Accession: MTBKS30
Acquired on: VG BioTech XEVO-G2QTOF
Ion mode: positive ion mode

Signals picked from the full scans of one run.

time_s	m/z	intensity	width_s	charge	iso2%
402	130.966	3.4e2	3	-	-
402	111.521	3.7e2	1	-	-
403	139.987	3.2e2	3	-	-
403	184.984	4.5e2	0	-	-
403	493.181	4.5e2	1	-	-
404	139.988	4.0e2	1	-	-
405	495.202	3.0e2	2	-	-
405	509.182	4.4e2	1	-	-
407	295.228	3.1e2	2	-	-
408	509.186	5.8e2	0	-	-
408	169.975	3.5e2	1	-	-
408	184.986	3.4e2	3	-	-
408	147.930	3.4e2	1	-	-
409	509.178	7.9e2	1	-	-
409	111.522	3.6e2	2	-	-
410	509.184	6.9e2	1	-	-
410	519.202	5.6e2	1	-	-
410	509.178	7.1e2	2	1	8
410	565.211	6.5e2	2	1	16
410	393.237	3.4e2	3	-	-
410	519.191	4.1e2	1	-	-
411	421.234	3.8e2	2	-	-
411	110.020	3.9e2	2	-	-
411	565.214	7.0e2	2	-	-
411	228.200	4.8e2	1	-	-
411	421.238	3.6e2	1	-	-
411	565.206	4.5e2	1	-	-
412	90.507	3.2e2	3	-	-
412	519.200	5.1e2	1	1	-
413	228.195	5.9e2	2	-	-
413	147.930	3.3e2	2	-	-
413	228.197	6.8e2	1	-	-
413	153.126	3.5e2	1	-	-
413	171.139	3.1e2	1	-	-
414	630.273	3.7e2	1	-	-
415	228.196	6.4e2	2	-	-
415	110.020	3.7e2	1	-	-
416	533.223	3.0e2	2	1	-
416	211.167	3.0e2	1	-	-
416	184.984	3.5e2	3	-	-
416	139.987	3.1e2	3	-	-
417	228.192	5.0e2	1	-	-
417	169.976	3.0e2	1	-	-
417	110.020	4.8e2	4	-	-
418	184.985	4.3e2	2	-	-
418	110.017	3.1e2	1	-	-
418	158.154	7.7e2	3	-	-
419	158.147	3.5e2	1	-	-
420	139.987	3.0e2	1	-	-
420	163.039	3.8e2	1	-	-
422	130.049	3.1e2	1	-	-
422	90.506	3.3e2	1	-	-
423	158.961	7.2e2	6	-	-
423	90.505	3.7e2	1	-	-
423	186.956	3.1e2	1	-	-
424	169.976	3.3e2	2	-	-
424	111.523	3.9e2	1	-	-
426	111.522	3.7e2	2	-	-
426	110.020	4.0e2	1	-	-
427	139.988	4.1e2	3	-	-
428	158.961	7.6e2	15	-	-
428	163.039	3.2e2	3	-	-
431	90.507	3.6e2	1	-	-
432	184.986	4.1e2	6	-	-
433	467.247	5.2e2	2	-	-
434	169.976	3.4e2	2	-	-
434	113.017	3.0e2	1	-	-
434	467.240	4.3e2	2	-	-
436	111.522	3.8e2	1	-	-
438	499.239	4.0e2	1	-	-
438	228.271	4.0e2	3	-	-
439	139.987	3.5e2	2	-	-
440	163.036	3.1e2	2	-	-
440	90.506	3.3e2	3	-	-
442	184.987	3.4e2	1	-	-
443	139.987	3.8e2	1	-	-
443	130.966	3.4e2	1	-	-
444	139.990	3.6e2	1	-	-
444	111.521	4.1e2	3	-	-
444	149.027	3.8e2	1	-	-
444	158.958	3.1e2	1	-	-
445	184.982	3.4e2	2	-	-
446	190.958	3.1e2	0	-	-
446	139.988	4.2e2	3	-	-
448	184.986	4.0e2	3	-	-
449	184.983	4.8e2	1	-	-
449	184.985	4.4e2	5	-	-
450	149.020	3.4e2	1	-	-
450	171.149	3.7e2	1	-	-
453	111.521	3.6e2	3	-	-
453	158.960	7.5e2	9	-	-
453	139.987	4.8e2	5	-	-
454	110.020	3.4e2	1	-	-
456	184.985	5.4e2	5	-	-
456	139.984	3.2e2	1	-	-
458	111.521	4.8e2	3	-	-
458	90.505	3.5e2	4	-	-
459	169.977	3.0e2	2	-	-
460	139.987	3.5e2	5	-	-
460	251.200	3.3e2	2	-	-
460	163.038	3.4e2	1	-	-
461	324.086	3.5e2	1	-	-
461	552.226	3.7e2	1	-	-
462	514.202	4.4e2	1	-	-
462	529.226	3.8e2	3	-	-
462	1022.400	6.6e2	1	-	-
462	1021.366	6.2e2	1	1	-
462	552.216	4.2e2	1	-	-
462	308.110	5.6e2	2	1	-
462	514.194	3.2e2	1	-	-
462	528.230	5.7e2	2	-	-
462	308.113	5.3e2	2	2	-
462	1023.404	3.9e2	1	-	-
462	550.160	3.8e2	2	-	-
462	514.213	3.2e2	1	-	-
463	552.233	4.3e2	1	-	-
463	556.260	3.5e2	1	-	-
463	326.581	3.5e2	2	-	-
463	326.592	3.7e2	2	-	-
463	324.087	4.5e2	2	-	-
463	316.099	6.7e2	3	-	-
463	549.134	4.3e2	1	-	-
463	251.203	3.8e2	1	-	-
463	90.506	3.5e2	1	-	-
463	326.086	8.3e2	4	-	-
463	552.215	5.6e2	1	-	-
464	494.190	6.1e2	3	-	-
464	345.598	3.3e2	1	2	-
464	326.091	5.9e2	1	-	-
464	305.568	3.3e2	1	-	-
464	316.102	4.1e2	1	-	-
465	90.501	3.6e2	1	-	-
465	184.985	4.5e2	2	-	-
465	305.074	3.0e2	1	-	-
466	158.963	5.9e2	1	-	-
466	549.147	3.8e2	1	1	-
467	325.089	3.6e2	1	-	-
467	269.208	3.3e2	1	-	-
467	251.200	3.5e2	4	-	-
469	111.521	4.2e2	7	-	-
470	184.984	4.8e2	3	-	-
470	113.016	3.3e2	0	-	-
471	511.198	5.3e2	1	1	-
471	90.505	3.6e2	4	-	-
471	511.191	4.3e2	2	-	-
472	110.019	3.2e2	2	-	-
472	251.198	3.6e2	1	-	-
472	163.039	3.1e2	3	-	-
473	269.210	3.8e2	1	-	-
474	224.164	3.1e2	1	-	-
475	90.504	3.8e2	1	-	-
475	139.987	4.6e2	4	-	-
475	224.161	3.3e2	1	-	-
476	90.507	4.6e2	1	-	-
476	90.503	3.2e2	0	-	-
477	269.210	3.4e2	1	-	-
477	111.522	4.2e2	3	-	-
477	163.040	3.3e2	0	-	-
478	281.246	4.0e2	3	-	-
478	281.249	3.9e2	1	-	-
479	130.050	3.4e2	1	-	-
480	139.986	5.3e2	1	-	-
480	111.521	3.8e2	1	-	-
480	295.222	3.4e2	1	-	-
481	158.961	5.9e2	15	-	-
482	110.021	3.5e2	1	-	-
483	139.992	4.0e2	1	-	-
483	281.248	4.4e2	2	-	-
483	113.017	3.7e2	3	-	-
484	110.019	3.3e2	3	-	-
485	139.988	4.9e2	3	-	-
485	184.982	4.6e2	1	-	-
485	184.083	3.0e2	1	-	-
486	184.985	5.7e2	2	-	-
486	129.127	3.6e2	2	-	-
487	90.505	4.5e2	5	-	-
487	184.987	5.5e2	4	-	-
488	139.987	5.0e2	3	-	-
488	281.249	4.1e2	3	-	-
488	90.508	3.5e2	1	-	-
490	113.014	3.1e2	0	-	-
491	113.016	3.1e2	1	-	-
491	186.982	3.3e2	2	-	-
492	184.984	6.1e2	3	-	-
492	110.020	3.7e2	2	-	-
493	90.508	3.0e2	1	-	-
495	184.985	7.1e2	3	-	-
495	158.962	4.9e2	2	-	-
495	184.988	4.6e2	1	-	-
497	90.505	4.6e2	4	-	-
498	281.248	3.5e2	1	-	-
498	112.518	3.5e2	2	-	-
498	113.016	3.4e2	3	1	-
498	163.040	3.2e2	5	-	-
498	281.244	3.3e2	2	-	-
498	224.163	3.2e2	1	-	-
499	139.988	5.2e2	13	-	-
499	90.507	4.2e2	2	-	-
499	279.233	4.1e2	2	-	-
501	297.241	3.8e2	1	-	-
